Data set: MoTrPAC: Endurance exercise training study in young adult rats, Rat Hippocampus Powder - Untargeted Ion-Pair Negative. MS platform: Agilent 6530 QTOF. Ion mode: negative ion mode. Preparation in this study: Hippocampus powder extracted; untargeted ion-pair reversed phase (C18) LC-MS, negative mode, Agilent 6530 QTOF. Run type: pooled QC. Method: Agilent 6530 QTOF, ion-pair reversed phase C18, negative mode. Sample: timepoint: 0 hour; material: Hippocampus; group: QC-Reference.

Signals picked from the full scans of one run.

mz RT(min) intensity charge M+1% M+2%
911.065 13.55 1.6e3 - - -
585.021 13.55 1.6e3 - - -
830.047 13.55 1.6e3 - - -
549.015 13.55 1.5e3 - - -
886.045 13.55 1.4e3 - - -
600.018 13.55 1.4e3 - - -
935.065 13.55 1.2e3 - - -
880.066 13.55 1.2e3 - - -
519.019 13.55 1.0e3 - - -
967.071 13.55 9.2e2 - - -
395.149 13.55 8.3e2 - - -
705.039 13.57 3.0e3 - - -
675.038 13.57 3.0e3 - - -
803.050 13.57 3.0e3 - - -
767.045 13.57 2.8e3 - - -
801.049 13.57 2.6e3 - - -
623.019 13.57 2.4e3 - - -
869.061 13.57 2.4e3 - - -
854.049 13.57 2.1e3 - - -
871.052 13.57 2.1e3 - - -
748.039 13.57 2.0e3 - - -
579.020 13.57 2.0e3 - - -
646.035 13.57 1.8e3 - - -
736.056 13.57 1.7e3 - - -
905.059 13.57 1.5e3 - - -
672.044 13.57 1.5e3 - - -
949.063 13.57 1.4e3 - - -
416.276 13.57 1.2e3 - - -
920.064 13.57 1.2e3 - - -
511.258 13.57 1.1e3 - - -
721.040 13.59 2.9e3 - - -
685.035 13.59 2.7e3 - - -
781.046 13.59 2.6e3 - - -
865.050 13.59 2.5e3 - - -
447.135 13.59 2.3e3 - - -
857.049 13.59 2.3e3 - - -
746.038 13.59 2.3e3 - - -
887.058 13.59 2.1e3 - - -
881.056 13.59 2.0e3 1 75 96
764.047 13.59 2.0e3 - - -
674.048 13.59 1.6e3 - - -
668.042 13.59 1.5e3 - - -
929.056 13.59 1.3e3 1 91 92
614.027 13.59 1.3e3 - - -
131.945 13.59 9.0e2 - - -
807.049 13.60 2.9e3 1 78 94
837.049 13.60 2.7e3 - - -
772.050 13.60 2.5e3 - - -
625.029 13.60 2.4e3 - - -
734.042 13.60 2.3e3 - - -
736.042 13.60 2.1e3 - - -
583.027 13.60 2.0e3 - - -
387.026 13.60 2.0e3 - - -
648.031 13.60 2.0e3 - - -
794.051 13.60 1.9e3 - - -
557.008 13.60 1.8e3 - - -
1123.001 13.60 1.8e3 - - -
724.044 13.60 1.8e3 - - -
796.056 13.60 1.7e3 - - -
644.034 13.60 1.6e3 - - -
513.996 13.60 1.4e3 - - -
559.017 13.60 1.3e3 - - -
612.029 13.60 1.3e3 - - -
63.994 13.60 8.7e2 - - -
747.040 13.62 3.4e3 1 53 -
779.046 13.62 3.3e3 - - -
787.046 13.62 3.3e3 - - -
727.034 13.62 3.3e3 1 65 103
701.034 13.62 3.2e3 - - -
753.041 13.62 3.1e3 - - -
737.041 13.62 3.0e3 - - -
731.031 13.62 2.9e3 - - -
629.024 13.62 2.8e3 1 56 87
847.055 13.62 2.5e3 1 73 -
843.052 13.62 2.1e3 - - -
596.005 13.62 2.0e3 - - -
702.047 13.62 2.0e3 - - -
732.047 13.62 1.9e3 - - -
551.023 13.62 1.9e3 - - -
595.027 13.62 1.8e3 - - -
872.055 13.62 1.8e3 - - -
903.068 13.62 1.6e3 - - -
575.025 13.62 1.6e3 - - -
897.061 13.62 1.6e3 - - -
636.026 13.62 1.6e3 - - -
850.060 13.62 1.6e3 - - -
610.033 13.62 1.5e3 - - -
846.057 13.62 1.5e3 - - -
890.062 13.62 1.4e3 - - -
664.355 13.62 1.1e3 - - -
973.061 13.62 1.1e3 - - -
633.033 13.64 3.3e3 - - -
773.045 13.64 3.2e3 1 59 -
711.036 13.64 3.2e3 1 71 -
823.050 13.64 2.9e3 - - -
703.036 13.64 2.7e3 - - -
722.048 13.64 2.2e3 - - -
670.034 13.64 2.1e3 - - -
877.058 13.64 2.0e3 - - -
607.021 13.64 2.0e3 - - -
